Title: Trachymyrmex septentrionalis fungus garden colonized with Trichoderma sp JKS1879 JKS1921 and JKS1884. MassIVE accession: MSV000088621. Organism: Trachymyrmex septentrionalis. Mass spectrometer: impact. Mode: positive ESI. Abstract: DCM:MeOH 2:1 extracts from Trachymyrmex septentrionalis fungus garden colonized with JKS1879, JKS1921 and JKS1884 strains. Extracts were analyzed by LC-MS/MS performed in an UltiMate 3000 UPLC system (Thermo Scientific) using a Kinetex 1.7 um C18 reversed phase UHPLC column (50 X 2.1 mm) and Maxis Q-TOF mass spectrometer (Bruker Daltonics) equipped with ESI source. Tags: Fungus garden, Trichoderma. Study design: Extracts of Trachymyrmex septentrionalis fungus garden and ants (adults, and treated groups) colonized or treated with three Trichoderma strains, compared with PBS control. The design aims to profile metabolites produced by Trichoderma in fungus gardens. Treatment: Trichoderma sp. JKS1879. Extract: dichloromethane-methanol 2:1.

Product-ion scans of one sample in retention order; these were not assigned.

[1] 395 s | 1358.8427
	120.084 <1>
	184.075 <1>
	257.122 <1>
	567.339 <1>
	666.408 <1>
	751.464 <1>
	752.471 <1>
	1049.625 <1>
	1219.749 <1>
	1358.846 <100>

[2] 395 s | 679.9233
	118.128 <24>
	212.164 <56>
	242.148 <11>
	269.185 <80>
	340.258 <40>
	368.252 <100>
	369.258 <25>
	453.306 <63>
	454.308 <12>
	608.378 <25>

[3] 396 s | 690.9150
	184.072 <10>
	212.162 <9>
	269.190 <12>
	368.254 <29>
	453.305 <9>
	454.303 <9>
	687.904 <35>
	688.413 <18>
	688.908 <13>
	690.913 <100>

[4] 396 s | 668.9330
	184.171 <16>
	212.164 <43>
	269.186 <79>
	299.171 <31>
	340.258 <40>
	356.192 <16>
	368.253 <100>
	453.307 <65>
	469.277 <21>
	512.283 <15>

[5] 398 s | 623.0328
	393.970 <19>
	413.978 <13>
	415.973 <14>
	455.985 <18>
	475.993 <20>
	477.989 <39>
	540.005 <85>
	541.010 <11>
	558.017 <31>
	623.032 <100>

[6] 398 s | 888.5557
	300.155 <41>
	381.247 <23>
	413.238 <58>
	512.308 <100>
	513.313 <30>
	608.379 <26>
	626.425 <37>
	739.439 <39>
	740.438 <17>
	853.550 <18>

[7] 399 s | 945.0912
	355.197 <19>
	440.249 <33>
	653.362 <23>
	738.414 <34>
	739.418 <12>
	768.499 <100>
	769.499 <55>
	770.501 <14>
	851.498 <10>
	922.538 <9>

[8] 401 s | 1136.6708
	355.195 <48>
	440.249 <100>
	441.255 <23>
	568.310 <14>
	653.362 <67>
	654.366 <24>
	738.416 <94>
	739.415 <41>
	851.500 <23>
	852.503 <17>

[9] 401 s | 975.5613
	440.249 <9>
	653.362 <5>
	738.417 <10>
	769.482 <9>
	770.488 <5>
	791.463 <20>
	792.467 <12>
	972.554 <7>
	973.054 <6>
	975.564 <100>

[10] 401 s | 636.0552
	197.130 <25>
	199.109 <60>
	270.145 <96>
	282.181 <71>
	299.170 <31>
	355.197 <100>
	356.200 <21>
	384.222 <25>
	395.265 <20>
	440.249 <39>

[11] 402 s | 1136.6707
	355.197 <48>
	440.249 <100>
	441.252 <23>
	568.307 <15>
	653.361 <71>
	654.366 <23>
	738.415 <96>
	739.417 <39>
	851.502 <26>
	852.501 <13>

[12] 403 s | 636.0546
	197.130 <27>
	199.109 <66>
	270.145 <100>
	282.181 <70>
	299.170 <32>
	355.196 <100>
	356.200 <17>
	384.224 <23>
	395.264 <19>
	440.249 <39>

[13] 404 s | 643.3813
	197.129 <76>
	199.109 <51>
	242.155 <25>
	270.142 <100>
	282.180 <93>
	299.169 <26>
	355.197 <78>
	395.265 <31>
	440.245 <30>
	523.333 <23>

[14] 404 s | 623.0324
	393.970 <29>
	413.977 <15>
	415.973 <17>
	455.988 <21>
	475.991 <24>
	477.988 <45>
	540.004 <100>
	541.011 <14>
	558.018 <35>
	623.032 <93>

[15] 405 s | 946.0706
	282.181 <14>
	355.197 <18>
	395.259 <18>
	440.250 <37>
	524.309 <16>
	653.363 <27>
	738.418 <23>
	769.485 <100>
	770.484 <43>
	771.488 <13>

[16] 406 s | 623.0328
	393.968 <25>
	413.976 <15>
	415.969 <13>
	455.987 <20>
	475.991 <21>
	477.988 <44>
	540.005 <100>
	541.010 <12>
	558.017 <32>
	623.032 <96>

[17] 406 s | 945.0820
	355.198 <25>
	440.248 <35>
	441.253 <13>
	653.360 <23>
	654.363 <13>
	738.418 <30>
	739.413 <15>
	769.484 <100>
	770.487 <43>
	771.488 <12>

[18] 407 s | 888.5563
	300.155 <28>
	381.249 <25>
	413.238 <53>
	498.292 <26>
	512.307 <100>
	513.311 <30>
	612.405 <48>
	622.394 <22>
	739.436 <31>
	853.552 <24>

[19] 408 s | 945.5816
	282.180 <11>
	355.197 <17>
	395.263 <10>
	440.250 <30>
	653.362 <26>
	738.414 <31>
	739.418 <11>
	769.482 <100>
	770.485 <47>
	771.489 <10>

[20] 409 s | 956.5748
	355.195 <28>
	440.248 <47>
	653.360 <35>
	738.412 <43>
	739.418 <16>
	769.480 <36>
	770.485 <28>
	791.463 <100>
	792.471 <43>
	851.496 <13>

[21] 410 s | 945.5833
	282.179 <14>
	355.197 <21>
	440.249 <39>
	653.364 <26>
	738.413 <34>
	739.416 <13>
	769.482 <100>
	770.485 <44>
	771.490 <10>
	922.541 <11>

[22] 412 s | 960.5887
	355.197 <36>
	440.250 <37>
	454.264 <44>
	653.367 <32>
	738.420 <42>
	752.423 <48>
	769.482 <100>
	770.481 <45>
	783.499 <61>
	791.461 <29>

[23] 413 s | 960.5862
	355.197 <43>
	440.249 <48>
	653.358 <37>
	738.423 <71>
	769.479 <37>
	783.497 <100>
	784.509 <27>
	791.465 <38>
	792.468 <30>
	851.508 <28>

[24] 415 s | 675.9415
	184.076 <39>
	212.167 <39>
	271.139 <16>
	283.202 <100>
	299.173 <19>
	356.190 <27>
	382.268 <92>
	467.320 <28>
	597.336 <21>
	673.429 <13>

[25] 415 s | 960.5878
	282.180 <29>
	355.196 <62>
	440.252 <93>
	653.363 <38>
	738.418 <61>
	739.412 <27>
	769.483 <59>
	770.489 <43>
	783.496 <100>
	784.503 <61>

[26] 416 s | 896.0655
	300.155 <25>
	327.203 <13>
	381.252 <17>
	413.235 <49>
	509.305 <13>
	512.306 <100>
	513.311 <34>
	626.420 <28>
	627.422 <14>
	739.436 <27>

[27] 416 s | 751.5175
	120.970 <2>
	123.122 <2>
	164.012 <2>
	184.074 <19>
	284.328 <6>
	568.511 <3>
	569.510 <2>
	611.537 <2>
	709.506 <3>
	751.518 <100>

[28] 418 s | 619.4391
	331.952 <2>
	393.969 <5>
	413.976 <4>
	415.973 <4>
	455.987 <5>
	475.992 <5>
	477.989 <8>
	540.006 <23>
	558.015 <8>
	619.438 <100>

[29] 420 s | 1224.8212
	368.254 <29>
	453.306 <82>
	567.349 <42>
	666.418 <71>
	667.421 <25>
	751.472 <100>
	752.474 <41>
	808.496 <42>
	921.580 <54>
	922.580 <33>

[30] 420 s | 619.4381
	331.953 <10>
	393.971 <16>
	413.974 <8>
	415.974 <6>
	455.986 <17>
	475.994 <18>
	477.989 <27>
	540.005 <79>
	558.017 <27>
	619.440 <100>

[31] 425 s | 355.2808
	117.076 <1>
	125.001 <2>
	184.074 <12>
	206.191 <10>
	282.312 <2>
	296.329 <23>
	297.334 <4>
	338.377 <21>
	339.380 <7>
	355.280 <100>

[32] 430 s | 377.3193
	107.090 <5>
	142.082 <7>
	149.136 <12>
	157.104 <100>
	158.108 <12>
	159.120 <49>
	171.119 <10>
	197.134 <9>
	251.179 <5>
	377.320 <53>

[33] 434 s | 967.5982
	355.198 <28>
	368.257 <19>
	467.321 <16>
	524.338 <25>
	681.405 <43>
	766.450 <32>
	767.446 <17>
	769.486 <100>
	770.490 <48>
	771.491 <31>

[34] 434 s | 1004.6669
	758.514 <6>
	759.516 <2>
	760.528 <1>
	944.638 <1>
	945.652 <1>
	1004.666 <100>

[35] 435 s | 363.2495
	95.093 <7>
	107.091 <7>
	184.076 <14>
	223.137 <7>
	234.155 <8>
	235.132 <100>
	236.137 <27>
	237.142 <8>
	275.166 <16>
	363.252 <7>

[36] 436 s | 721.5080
	123.119 <4>
	184.074 <33>
	239.239 <4>
	247.238 <4>
	308.302 <4>
	577.518 <20>
	578.533 <13>
	579.528 <5>
	631.381 <8>
	721.508 <100>

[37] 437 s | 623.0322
	331.956 <10>
	393.970 <18>
	413.977 <13>
	415.971 <12>
	455.986 <19>
	475.993 <18>
	477.988 <33>
	540.006 <100>
	558.016 <33>
	623.033 <91>

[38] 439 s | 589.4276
	135.118 <1>
	177.128 <1>
	411.361 <10>
	412.364 <2>
	589.428 <100>

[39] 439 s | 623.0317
	331.954 <13>
	393.970 <21>
	413.977 <16>
	415.970 <13>
	455.987 <18>
	475.992 <19>
	477.989 <42>
	540.006 <100>
	558.015 <36>
	623.032 <99>

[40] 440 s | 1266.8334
	368.254 <38>
	453.306 <82>
	454.309 <26>
	567.350 <43>
	666.420 <73>
	751.474 <100>
	752.476 <49>
	808.495 <44>
	921.581 <55>
	922.588 <27>

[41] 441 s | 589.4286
	411.361 <100>
	412.365 <21>
	429.368 <2>
	589.429 <45>

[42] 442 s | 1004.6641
	228.139 <1>
	317.206 <1>
	758.516 <5>
	759.520 <3>
	760.530 <1>
	944.645 <1>
	945.625 <1>
	945.678 <1>
	1002.683 <1>
	1004.667 <100>

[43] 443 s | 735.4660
	184.075 <100>
	207.098 <13>
	263.124 <13>
	335.221 <15>
	423.237 <13>
	445.255 <12>
	447.234 <29>
	575.353 <17>
	607.344 <14>
	647.375 <13>

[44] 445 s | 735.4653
	184.075 <100>
	423.233 <16>
	447.236 <30>
	451.316 <15>
	452.322 <19>
	461.251 <16>
	487.266 <29>
	575.356 <19>
	607.348 <12>
	647.378 <15>

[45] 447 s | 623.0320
	331.954 <11>
	393.970 <21>
	413.975 <12>
	415.973 <15>
	455.985 <15>
	475.995 <20>
	477.990 <42>
	540.006 <94>
	558.016 <30>
	623.032 <100>

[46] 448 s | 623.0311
	331.954 <14>
	393.970 <21>
	413.976 <15>
	415.972 <15>
	455.984 <16>
	475.994 <23>
	477.988 <41>
	540.006 <100>
	558.014 <32>
	623.032 <100>

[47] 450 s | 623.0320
	331.952 <13>
	393.968 <22>
	413.978 <14>
	415.971 <15>
	455.987 <17>
	475.993 <25>
	477.989 <38>
	540.005 <99>
	558.016 <28>
	623.031 <100>

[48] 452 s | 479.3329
	153.054 <8>
	167.104 <9>
	169.049 <19>
	239.126 <61>
	253.142 <18>
	281.170 <8>
	391.245 <100>
	392.249 <34>
	461.322 <12>
	479.339 <11>

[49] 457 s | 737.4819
	184.075 <100>
	445.259 <13>
	447.232 <56>
	448.238 <14>
	461.252 <29>
	573.340 <22>
	577.370 <29>
	607.348 <30>
	735.464 <37>
	737.480 <25>

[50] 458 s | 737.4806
	184.075 <100>
	185.078 <20>
	447.231 <25>
	461.250 <16>
	573.346 <9>
	577.376 <14>
	607.351 <11>
	735.465 <40>
	735.520 <17>
	737.476 <13>

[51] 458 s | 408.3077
	150.092 <16>
	164.108 <13>
	173.098 <21>
	178.121 <30>
	191.110 <9>
	192.137 <15>
	206.151 <29>
	211.207 <9>
	250.178 <100>
	266.173 <26>

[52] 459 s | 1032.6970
	184.074 <4>
	189.110 <3>
	270.159 <3>
	355.192 <5>
	382.268 <3>
	453.308 <6>
	758.541 <6>
	759.519 <3>
	944.644 <4>
	1032.696 <100>

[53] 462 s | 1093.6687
	496.357 <10>
	627.351 <9>
	753.455 <13>
	773.443 <13>
	933.557 <29>
	934.561 <16>
	947.574 <12>
	1005.578 <9>
	1091.668 <9>
	1093.666 <100>

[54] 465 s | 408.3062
	145.107 <5>
	147.083 <4>
	155.092 <4>
	173.098 <91>
	175.112 <18>
	191.108 <100>
	201.130 <4>
	213.127 <8>
	215.146 <6>
	393.314 <11>

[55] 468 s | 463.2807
	165.097 <3>
	167.075 <4>
	276.148 <4>
	335.217 <6>
	339.233 <4>
	355.227 <45>
	356.228 <16>
	374.239 <3>
	461.307 <5>
	463.280 <100>

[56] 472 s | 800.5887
	184.074 <46>
	236.149 <50>
	474.378 <100>
	475.377 <27>
	640.480 <38>
	641.480 <20>
	654.496 <22>
	732.577 <27>
	748.574 <39>
	749.577 <25>

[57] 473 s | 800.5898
	184.075 <79>
	236.149 <48>
	456.366 <28>
	474.376 <100>
	475.377 <45>
	640.477 <54>
	641.480 <24>
	732.572 <32>
	748.572 <42>
	749.578 <32>

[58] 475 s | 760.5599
	138.095 <13>
	184.075 <100>
	185.078 <6>
	257.226 <5>
	272.258 <10>
	273.221 <4>
	274.251 <4>
	275.238 <4>
	290.247 <7>
	308.260 <4>

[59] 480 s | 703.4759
	184.076 <100>
	247.130 <34>
	303.155 <30>
	335.219 <40>
	391.243 <28>
	463.265 <60>
	527.297 <40>
	597.373 <48>
	615.385 <89>
	616.393 <28>

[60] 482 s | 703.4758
	184.075 <100>
	207.100 <17>
	263.124 <18>
	423.234 <17>
	435.233 <21>
	463.266 <35>
	487.268 <66>
	557.342 <18>
	575.352 <27>
	615.384 <19>

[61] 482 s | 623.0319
	331.952 <12>
	393.968 <20>
	413.976 <13>
	415.972 <17>
	455.989 <19>
	475.993 <25>
	477.989 <35>
	540.006 <100>
	558.016 <27>
	623.033 <94>

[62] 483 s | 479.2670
	133.106 <3>
	168.079 <4>
	216.142 <3>
	222.123 <3>
	265.115 <4>
	282.155 <3>
	294.323 <3>
	339.285 <3>
	477.324 <3>
	479.266 <100>

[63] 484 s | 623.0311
	393.972 <19>
	415.974 <14>
	455.990 <22>
	475.992 <28>
	477.989 <36>
	540.007 <99>
	541.008 <14>
	558.016 <33>
	620.704 <15>
	623.033 <100>

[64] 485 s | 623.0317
	393.971 <21>
	415.970 <14>
	455.987 <20>
	475.993 <26>
	477.990 <43>
	540.006 <100>
	541.007 <14>
	558.017 <37>
	620.705 <13>
	623.031 <91>

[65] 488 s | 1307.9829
	451.317 <100>
	452.319 <29>
	453.323 <4>
	469.327 <22>
	470.332 <7>
	879.649 <6>
	880.652 <4>

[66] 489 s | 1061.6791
	333.206 <18>
	729.453 <12>
	755.467 <12>
	811.491 <11>
	813.473 <13>
	901.564 <12>
	973.589 <58>
	974.593 <38>
	975.604 <11>
	1061.681 <100>

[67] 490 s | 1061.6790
	629.367 <12>
	653.366 <10>
	741.453 <12>
	755.470 <17>
	813.476 <24>
	901.572 <18>
	973.586 <65>
	974.594 <39>
	975.598 <15>
	1061.679 <100>

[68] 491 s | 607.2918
	145.033 <7>
	177.056 <18>
	351.249 <10>
	460.227 <6>
	461.231 <8>
	519.365 <6>
	547.270 <33>
	548.272 <14>
	579.290 <4>
	607.292 <100>

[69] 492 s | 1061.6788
	333.202 <16>
	589.335 <19>
	603.349 <17>
	629.367 <15>
	741.455 <17>
	813.474 <16>
	901.569 <17>
	973.586 <33>
	974.597 <25>
	1061.679 <100>

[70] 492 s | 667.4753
	395.276 <27>
	505.384 <39>
	507.363 <100>
	508.368 <28>
	521.381 <49>
	579.383 <16>
	622.030 <22>
	633.470 <46>
	634.473 <21>
	667.474 <30>

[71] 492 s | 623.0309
	351.250 <22>
	461.360 <23>
	463.338 <100>
	464.343 <26>
	477.354 <28>
	477.988 <30>
	540.005 <84>
	558.017 <28>
	589.442 <31>
	623.032 <83>

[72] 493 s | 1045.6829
	755.471 <9>
	797.488 <12>
	883.591 <9>
	885.569 <20>
	886.573 <10>
	957.590 <45>
	958.594 <25>
	959.596 <9>
	1043.674 <11>
	1045.684 <100>

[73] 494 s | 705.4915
	263.126 <20>
	335.217 <17>
	463.266 <68>
	475.261 <17>
	487.266 <100>
	488.268 <26>
	557.344 <32>
	575.354 <48>
	617.401 <54>
	618.403 <22>

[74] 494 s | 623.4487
	351.250 <20>
	461.360 <29>
	463.338 <100>
	464.342 <30>
	477.354 <32>
	477.989 <13>
	540.007 <34>
	558.016 <13>
	589.443 <25>
	623.450 <17>

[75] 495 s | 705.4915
	184.075 <50>
	263.125 <52>
	423.235 <47>
	435.233 <40>
	463.264 <65>
	487.264 <100>
	557.345 <58>
	575.354 <94>
	576.358 <38>
	617.401 <54>

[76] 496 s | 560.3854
	135.119 <7>
	291.078 <24>
	347.139 <52>
	348.144 <9>
	403.202 <100>
	404.205 <34>
	459.264 <43>
	460.271 <10>
	515.332 <25>
	516.328 <10>

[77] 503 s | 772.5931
	184.076 <100>
	257.227 <27>
	274.253 <32>
	275.238 <32>
	282.277 <11>
	292.264 <47>
	293.260 <10>
	300.289 <60>
	574.518 <20>
	592.531 <11>

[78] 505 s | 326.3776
	135.123 <4>
	139.158 <4>
	145.066 <4>
	165.094 <4>
	242.250 <3>
	284.294 <7>
	324.326 <13>
	326.377 <100>

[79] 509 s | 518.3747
	249.067 <8>
	305.130 <26>
	306.133 <5>
	361.192 <100>
	362.196 <19>
	417.252 <27>
	418.259 <8>
	473.317 <11>
	481.331 <3>

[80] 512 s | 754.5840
	145.106 <24>
	184.075 <100>
	245.227 <34>
	257.227 <38>
	274.254 <65>
	275.239 <54>
	292.262 <25>
	460.364 <18>
	574.516 <17>
	736.572 <17>

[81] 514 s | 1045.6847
	333.205 <35>
	729.455 <23>
	743.458 <24>
	785.486 <38>
	786.483 <23>
	801.482 <28>
	802.485 <26>
	873.589 <36>
	957.584 <40>
	1045.682 <100>

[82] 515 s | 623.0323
	393.967 <24>
	413.977 <16>
	415.972 <15>
	455.988 <23>
	475.992 <25>
	477.990 <38>
	540.006 <100>
	558.017 <32>
	620.706 <27>
	623.033 <86>

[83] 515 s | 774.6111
	184.075 <100>
	185.078 <9>
	259.241 <13>
	276.267 <22>
	277.252 <10>
	282.279 <12>
	294.279 <20>
	300.287 <10>
	576.539 <9>
	758.599 <9>

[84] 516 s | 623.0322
	331.952 <12>
	393.970 <23>
	415.973 <15>
	455.986 <21>
	475.994 <22>
	477.990 <37>
	540.006 <100>
	558.019 <31>
	620.707 <26>
	623.032 <80>

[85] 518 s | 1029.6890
	333.201 <25>
	335.217 <40>
	629.369 <26>
	683.458 <24>
	755.473 <27>
	811.569 <24>
	853.511 <42>
	941.601 <100>
	942.599 <55>
	1029.690 <94>

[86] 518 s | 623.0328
	393.970 <23>
	413.975 <15>
	415.972 <13>
	455.986 <21>
	475.997 <23>
	477.988 <37>
	540.006 <91>
	558.017 <31>
	620.708 <28>
	623.033 <100>

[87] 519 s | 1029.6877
	335.218 <25>
	629.369 <29>
	781.487 <37>
	853.512 <40>
	854.514 <23>
	923.587 <23>
	941.598 <100>
	942.603 <60>
	943.607 <19>
	1029.687 <84>

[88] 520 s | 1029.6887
	335.220 <28>
	629.367 <38>
	683.449 <25>
	685.461 <24>
	757.484 <27>
	781.484 <33>
	795.501 <25>
	941.596 <93>
	942.602 <52>
	1029.685 <100>

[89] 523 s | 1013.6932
	335.221 <23>
	701.457 <27>
	765.491 <21>
	853.578 <37>
	867.594 <22>
	907.598 <23>
	925.604 <100>
	926.603 <70>
	927.606 <26>
	1013.692 <88>

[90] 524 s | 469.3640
	109.106 <5>
	157.103 <5>
	249.167 <6>
	251.174 <11>
	269.188 <9>
	331.225 <5>
	393.308 <5>
	466.495 <12>
	467.395 <6>
	469.360 <100>

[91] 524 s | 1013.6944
	335.219 <43>
	613.373 <34>
	629.361 <36>
	701.462 <35>
	739.476 <37>
	781.491 <39>
	853.591 <54>
	925.604 <93>
	926.609 <64>
	1013.689 <100>

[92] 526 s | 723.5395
	197.080 <17>
	228.098 <12>
	301.127 <55>
	385.221 <12>
	483.329 <31>
	635.450 <100>
	636.452 <30>
	705.529 <25>
	706.532 <13>
	723.542 <45>

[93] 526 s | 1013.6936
	629.363 <39>
	725.463 <44>
	741.464 <44>
	851.568 <41>
	923.586 <48>
	924.600 <51>
	925.608 <73>
	926.614 <39>
	1011.674 <60>
	1013.693 <100>

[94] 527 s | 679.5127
	257.100 <37>
	439.302 <29>
	440.305 <9>
	453.318 <9>
	591.422 <100>
	592.425 <38>
	593.432 <9>
	661.501 <21>
	662.502 <9>
	679.512 <32>

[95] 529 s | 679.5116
	257.100 <60>
	323.256 <13>
	367.283 <18>
	439.302 <56>
	509.381 <14>
	551.398 <13>
	591.423 <100>
	592.426 <36>
	661.503 <33>
	679.512 <48>

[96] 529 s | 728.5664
	184.074 <100>
	185.079 <4>
	259.242 <4>
	272.253 <4>
	276.269 <23>
	277.272 <6>
	337.274 <6>
	339.286 <11>
	589.553 <24>
	590.559 <7>

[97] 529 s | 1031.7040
	333.203 <15>
	627.390 <15>
	629.367 <29>
	643.382 <15>
	784.505 <18>
	943.617 <92>
	944.621 <61>
	945.627 <16>
	1029.689 <22>
	1031.708 <100>

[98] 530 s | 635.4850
	213.074 <24>
	395.275 <25>
	495.363 <7>
	519.401 <6>
	547.396 <100>
	548.400 <31>
	549.403 <6>
	617.474 <25>
	618.476 <10>
	635.485 <25>

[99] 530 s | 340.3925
	338.340 <3>
	340.392 <100>

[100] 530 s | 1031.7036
	335.219 <19>
	389.229 <21>
	629.365 <20>
	741.458 <22>
	783.506 <17>
	813.473 <17>
	871.590 <23>
	943.617 <92>
	944.625 <45>
	1031.709 <100>

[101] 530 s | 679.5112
	257.100 <11>
	367.281 <4>
	439.299 <8>
	551.390 <100>
	552.395 <34>
	553.408 <6>
	591.423 <13>
	592.420 <4>
	661.498 <4>
	679.511 <17>

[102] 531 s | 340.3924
	338.340 <3>
	340.393 <100>

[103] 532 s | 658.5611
	199.136 <100>
	200.138 <24>
	239.166 <83>
	240.164 <22>
	243.210 <38>
	261.221 <31>
	265.188 <15>
	305.246 <59>
	306.250 <19>
	321.240 <25>

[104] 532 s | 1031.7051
	589.335 <37>
	629.355 <30>
	715.444 <22>
	741.455 <27>
	743.467 <27>
	813.481 <21>
	901.571 <25>
	903.580 <20>
	943.612 <39>
	1031.708 <100>

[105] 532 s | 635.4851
	213.074 <54>
	395.276 <70>
	396.280 <16>
	409.291 <16>
	507.365 <82>
	508.369 <24>
	547.396 <100>
	548.400 <32>
	617.477 <33>
	635.485 <32>

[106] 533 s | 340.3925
	102.096 <2>
	109.109 <1>
	116.111 <1>
	130.128 <1>
	172.167 <1>
	186.188 <1>
	200.202 <1>
	214.218 <1>
	338.339 <4>
	340.392 <100>

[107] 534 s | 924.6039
	187.133 <16>
	212.165 <18>
	269.186 <22>
	354.412 <15>
	368.254 <71>
	369.256 <17>
	453.307 <100>
	454.311 <36>
	666.421 <23>
	751.475 <37>

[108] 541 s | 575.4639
	251.048 <2>
	307.110 <6>
	326.378 <1>
	363.171 <14>
	364.181 <2>
	419.231 <4>
	463.356 <2>
	573.446 <3>
	573.480 <2>
	575.463 <100>

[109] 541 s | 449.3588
	119.080 <5>
	148.110 <4>
	149.028 <12>
	152.143 <5>
	153.098 <6>
	207.100 <4>
	433.424 <4>
	449.360 <100>

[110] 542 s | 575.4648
	95.094 <3>
	270.317 <2>
	279.236 <3>
	297.240 <2>
	326.372 <2>
	351.253 <3>
	363.168 <2>
	419.235 <2>
	573.447 <22>
	575.462 <100>

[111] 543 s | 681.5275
	197.082 <6>
	257.098 <27>
	367.279 <6>
	439.302 <15>
	467.327 <8>
	551.392 <100>
	552.395 <38>
	553.405 <7>
	663.525 <6>
	681.526 <31>

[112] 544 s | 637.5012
	184.073 <12>
	213.074 <100>
	323.255 <16>
	395.277 <66>
	396.281 <18>
	409.290 <14>
	465.355 <22>
	535.395 <21>
	619.494 <19>
	637.501 <42>

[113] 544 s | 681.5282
	257.100 <4>
	381.191 <2>
	439.303 <9>
	453.315 <3>
	481.352 <3>
	551.391 <100>
	552.395 <30>
	553.397 <9>
	663.515 <4>
	681.529 <17>

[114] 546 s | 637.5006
	153.056 <6>
	213.075 <31>
	323.254 <5>
	395.274 <21>
	465.354 <5>
	507.364 <100>
	508.368 <30>
	509.373 <5>
	619.492 <8>
	637.500 <20>

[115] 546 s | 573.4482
	133.107 <1>
	137.101 <1>
	270.318 <1>
	295.227 <1>
	317.205 <1>
	319.221 <1>
	354.416 <1>
	405.263 <1>
	571.431 <1>
	573.448 <100>

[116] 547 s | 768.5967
	164.012 <29>
	184.075 <100>
	236.151 <69>
	474.380 <82>
	475.380 <39>
	512.357 <33>
	734.591 <38>
	735.593 <25>
	750.593 <63>
	751.601 <24>

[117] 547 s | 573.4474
	109.103 <1>
	317.208 <1>
	319.213 <1>
	326.376 <1>
	406.256 <1>
	571.483 <1>
	573.447 <100>

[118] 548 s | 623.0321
	393.970 <27>
	415.969 <16>
	455.985 <27>
	475.993 <29>
	477.987 <46>
	540.005 <100>
	541.007 <16>
	558.015 <41>
	620.705 <62>
	623.033 <95>
